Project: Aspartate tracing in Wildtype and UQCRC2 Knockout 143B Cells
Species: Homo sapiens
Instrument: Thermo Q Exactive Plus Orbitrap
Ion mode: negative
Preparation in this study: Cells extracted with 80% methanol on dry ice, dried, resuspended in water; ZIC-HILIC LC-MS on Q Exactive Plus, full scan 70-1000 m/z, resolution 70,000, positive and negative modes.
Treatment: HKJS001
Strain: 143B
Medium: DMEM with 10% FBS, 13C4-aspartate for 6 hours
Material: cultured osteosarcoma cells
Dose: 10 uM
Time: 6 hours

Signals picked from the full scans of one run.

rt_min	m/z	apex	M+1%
4.55	81.044	4.2e4	-
4.55	493.135	4.2e4	25
4.55	274.023	3.9e4	-
4.55	330.086	3.9e4	-
4.55	150.066	3.8e4	-
4.55	107.043	3.4e4	-
4.55	201.076	3.0e4	-
4.55	107.024	2.7e4	-
4.55	175.061	2.7e4	-
4.55	484.258	2.5e4	-
4.55	225.092	2.5e4	-
4.55	130.991	2.3e4	-
4.55	200.136	2.3e4	-
4.56	444.203	1.0e5	-
4.56	475.169	7.7e4	-
4.56	226.088	7.6e4	-
4.58	318.028	1.7e5	-
4.58	316.080	5.2e4	-
4.58	99.018	3.7e4	-
4.58	282.102	3.5e4	-
4.58	112.970	3.1e4	-
4.58	164.107	3.1e4	-
4.58	214.189	3.0e4	-
4.58	139.039	2.7e4	-
4.58	467.181	2.6e4	-
4.58	187.060	2.5e4	-
4.58	678.293	3.0e4	42
4.58	549.173	2.6e4	-
4.60	219.100	1.3e5	-
4.60	157.129	7.9e4	-
4.60	544.294	4.9e4	-
4.60	108.020	4.4e4	-
4.60	249.149	4.1e4	-
4.60	283.280	3.1e4	-
4.60	237.133	2.6e4	-
4.60	74.992	2.5e4	-
4.60	640.278	3.2e4	-
4.62	244.099	7.6e4	19
4.62	195.138	4.0e4	-
4.62	79.956	3.7e4	-
4.65	121.039	2.4e5	-
4.65	218.091	2.3e5	-
4.65	218.117	7.7e4	-
4.65	204.087	5.8e4	-
4.65	670.283	5.7e4	-
4.65	254.079	4.5e4	-
4.65	456.235	4.2e4	-
4.65	700.288	3.7e4	-
4.65	141.018	3.2e4	-
4.65	193.086	2.6e4	-
4.65	363.140	2.4e4	-
4.65	201.148	2.3e4	-
4.65	352.068	2.3e4	-
4.65	399.057	2.3e4	-
4.67	217.998	5.5e4	-
4.67	307.112	5.1e4	-
4.67	114.935	5.0e4	-
4.67	118.040	4.6e4	-
4.67	338.062	3.9e4	-
4.67	208.097	3.0e4	-
4.67	103.997	2.8e4	-
4.67	111.080	2.3e4	-
4.67	113.096	2.3e4	-
4.70	125.899	4.8e4	-
4.70	92.024	3.6e4	-
4.70	150.066	3.1e4	-
4.70	274.111	2.5e4	-
4.70	319.029	2.5e4	-
4.72	112.050	1.3e5	-
4.72	303.080	1.2e5	16
4.72	157.115	6.7e4	-
4.72	108.020	4.9e4	-
4.72	133.049	4.6e4	-
4.72	392.068	3.4e4	-
4.72	115.002	2.8e4	-
4.72	144.102	2.6e4	-
4.74	159.129	5.0e4	-
4.74	88.002	3.9e4	-
4.74	183.065	2.6e4	-
4.77	405.163	1.1e5	25
4.77	113.034	2.6e4	-
4.77	198.113	2.4e4	-
4.77	427.146	2.4e4	-
4.79	157.115	7.2e4	-
4.79	164.063	6.4e4	-
4.79	164.065	4.3e4	-
4.79	120.044	3.2e4	-
4.80	238.001	3.1e4	-
4.82	144.029	1.3e5	-
4.82	139.006	8.6e4	-
4.82	72.008	3.8e4	-
4.82	96.976	3.5e4	-
4.82	165.068	3.4e4	-
4.82	150.055	2.4e4	-
4.82	134.864	2.4e4	-
4.82	369.130	3.0e4	26
4.84	216.087	2.0e5	9
4.84	130.050	1.8e5	-
4.84	375.159	1.4e5	21
4.84	204.063	8.3e4	-
4.84	108.020	3.7e4	-
4.84	283.279	2.8e4	-
4.84	351.132	2.0e5	21
4.86	166.017	2.2e5	-
4.86	249.049	9.1e4	-
4.86	338.036	5.9e4	9
4.86	172.060	4.6e4	-
4.86	113.096	2.5e4	-
4.87	353.115	7.6e4	-
4.87	385.070	5.5e4	-
4.87	391.125	2.3e4	-
4.89	121.039	2.6e5	-
4.89	146.045	1.7e5	-
4.89	166.075	3.1e4	-
4.89	173.045	3.0e4	-
4.89	184.097	3.0e4	-
4.89	141.018	2.8e4	-
4.89	243.062	2.6e4	-
4.89	94.992	2.6e4	-
4.89	237.133	2.5e4	-
4.89	270.015	2.3e4	-
4.91	80.964	1.5e5	-
4.91	144.065	5.6e4	-
4.91	125.899	4.9e4	-
4.91	191.074	4.1e4	-
4.91	215.128	3.8e4	-
4.91	149.059	3.2e4	-
4.91	186.084	2.8e4	-
4.94	187.107	3.4e4	-
4.96	132.055	2.3e5	-
4.96	91.029	1.1e5	-
4.96	84.950	1.0e5	-
4.96	118.040	9.1e4	-
4.96	105.044	7.7e4	-
4.96	121.051	7.4e4	-
4.96	136.050	7.3e4	-
4.96	130.040	7.2e4	-
4.96	150.066	6.5e4	-
4.96	82.040	5.7e4	-
4.96	198.077	4.3e4	-
4.96	222.061	2.5e4	-
4.98	119.034	3.9e4	-
4.98	157.112	2.6e4	-
4.98	93.000	2.5e4	-
4.99	343.072	5.3e4	-
5.01	89.023	2.6e5	-
5.01	157.115	8.7e4	-
5.01	163.039	3.6e4	-
5.01	93.030	3.4e4	-
5.01	139.039	2.8e4	-
5.01	288.120	3.8e4	-
5.03	157.129	6.1e4	-
5.03	152.070	3.3e4	-
5.03	251.032	3.1e4	-
5.03	141.018	2.9e4	-
5.03	142.094	2.4e4	-
5.06	125.899	5.4e4	-
5.06	144.073	3.6e4	-
5.06	172.097	2.6e4	-
5.06	156.110	2.5e4	-
5.06	130.058	2.4e4	-
5.08	79.956	3.0e4	-
5.08	186.084	2.7e4	-
5.08	198.953	2.7e4	-
5.11	116.927	2.3e5	-
5.11	355.097	6.2e4	14
5.11	201.149	2.8e4	-
5.11	312.011	2.8e4	-
5.11	162.959	2.6e4	-
5.11	272.018	2.6e4	-
5.13	132.055	2.3e5	-
5.13	83.024	2.1e5	-
5.13	145.050	2.1e5	-
5.13	92.024	1.1e5	-
5.13	120.055	1.0e5	-
5.13	148.050	9.3e4	-
5.13	134.035	8.3e4	-
5.13	118.040	7.8e4	-
5.13	122.035	7.7e4	-
5.13	123.055	7.5e4	-
5.13	136.050	7.3e4	-
5.13	95.024	5.7e4	-
5.13	186.077	5.7e4	-
5.13	124.050	5.6e4	-
5.13	81.044	4.8e4	-
5.13	99.019	3.2e4	-
5.13	187.060	3.1e4	-
5.13	122.966	2.6e4	-
5.13	94.992	2.6e4	-
5.13	113.034	2.4e4	-
5.15	206.046	1.1e5	-
5.15	328.045	3.3e4	-
5.15	167.053	2.9e4	-
5.15	138.055	2.4e4	-
5.18	157.128	6.7e4	-
5.18	114.935	5.0e4	-
5.18	125.899	4.9e4	-
5.18	178.902	3.6e4	-
5.20	90.008	1.9e5	-
5.20	132.866	1.7e5	-
